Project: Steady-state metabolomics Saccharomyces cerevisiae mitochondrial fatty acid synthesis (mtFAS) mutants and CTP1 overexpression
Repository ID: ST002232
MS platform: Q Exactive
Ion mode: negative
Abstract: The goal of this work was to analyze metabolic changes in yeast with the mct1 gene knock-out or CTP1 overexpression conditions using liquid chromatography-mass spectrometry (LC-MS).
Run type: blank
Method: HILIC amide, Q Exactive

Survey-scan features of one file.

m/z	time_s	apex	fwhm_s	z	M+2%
82.030	389	2.5e6	2	-	-
131.045	389	1.5e6	9	-	-
106.046	389	1.5e6	2	-	-
104.026	389	1.3e6	9	-	-
172.052	389	1.1e6	12	-	-
129.046	389	9.2e5	8	-	-
151.063	389	8.5e5	12	-	-
133.057	389	6.9e5	6	-	-
103.031	389	6.2e5	11	-	-
111.000	389	3.5e6	1	-	-
173.047	389	3.3e6	12	-	-
187.063	389	3.3e6	12	-	-
82.041	389	3.0e6	4	-	-
134.073	389	2.9e6	7	-	-
174.079	389	2.7e6	11	-	-
188.094	389	2.5e6	9	-	-
164.083	389	2.4e6	11	-	-
203.094	389	2.4e6	11	-	-
114.937	389	2.3e6	1	-	-
248.973	389	2.3e6	1	-	-
180.990	389	2.2e6	2	-	-
216.089	389	2.1e6	12	1	-
108.057	389	2.1e6	12	-	-
227.105	389	1.9e6	10	-	-
176.083	389	1.8e6	10	-	-
228.089	389	1.8e6	11	-	-
100.934	389	1.7e6	1	-	-
138.068	389	1.6e6	12	-	-
164.047	389	1.6e6	12	-	-
226.074	389	1.5e6	4	-	-
230.986	389	1.5e6	1	-	-
200.058	389	1.5e6	9	-	-
181.052	389	1.5e6	11	-	-
166.062	389	1.4e6	12	-	-
251.105	389	1.4e6	11	-	-
185.047	389	1.3e6	12	-	-
176.047	389	1.3e6	6	-	-
236.979	389	1.2e6	1	-	-
140.047	389	1.2e6	9	-	-
130.993	389	1.1e6	1	-	-
97.041	389	1.1e6	12	-	-
94.041	389	1.0e6	6	-	-
218.105	389	9.9e5	12	-	-
152.047	389	9.6e5	6	-	-
269.116	389	9.4e5	7	-	-
179.094	389	9.0e5	6	-	-
219.089	389	8.6e5	5	-	-
94.030	389	7.8e5	6	-	-
230.068	389	7.6e5	12	-	-
99.926	389	7.4e5	2	-	-
88.001	389	7.3e5	1	-	-
231.089	389	7.2e5	7	-	-
296.126	389	7.1e5	4	-	-
190.099	389	7.0e5	11	-	-
163.052	389	7.0e5	3	-	-
135.040	389	6.6e5	6	-	-
254.105	389	6.5e5	5	-	-
280.131	389	6.4e5	3	-	-
246.100	389	6.2e5	8	-	-
211.063	389	6.1e5	5	-	-
196.972	389	2.9e6	1	-	-
248.960	389	1.8e6	1	-	-
224.094	389	1.5e6	12	-	-
197.083	389	1.4e6	11	-	-
121.060	389	1.2e6	12	-	-
222.079	389	1.0e6	10	-	-
185.083	389	3.5e6	11	-	-
155.037	389	3.4e6	8	-	-
119.025	389	3.1e6	12	-	-
142.041	389	3.0e6	11	-	-
178.099	389	3.0e6	11	-	-
141.021	389	2.1e6	3	-	-
108.021	389	2.0e6	9	-	-
118.005	389	1.8e6	2	-	-
170.047	389	1.7e6	12	-	-
144.021	389	1.3e6	3	-	-
195.068	389	1.3e6	11	-	-
144.044	389	1.2e6	3	-	-
229.109	389	1.0e6	7	-	-
119.049	389	9.7e5	4	-	-
131.062	389	9.6e5	7	-	-
267.100	389	8.4e5	5	-	-
162.031	389	8.2e5	12	-	-
133.016	389	8.0e5	2	-	-
114.010	389	7.9e5	2	-	-
97.005	389	7.9e5	3	-	-
236.094	389	7.6e5	6	-	-
129.034	389	7.3e5	13	-	-
283.131	389	6.7e5	4	-	-
106.018	389	6.3e5	2	-	-
143.049	389	6.1e5	3	-	-
106.005	389	6.1e5	5	-	-
156.057	390	3.3e6	8	1	10
169.052	390	2.8e6	11	-	-
177.078	390	2.4e6	12	-	-
119.062	390	1.4e6	12	-	-
79.030	390	1.3e6	7	-	-
205.110	390	9.5e5	11	-	-
214.110	390	8.4e5	11	-	-
187.099	390	7.5e5	12	-	-
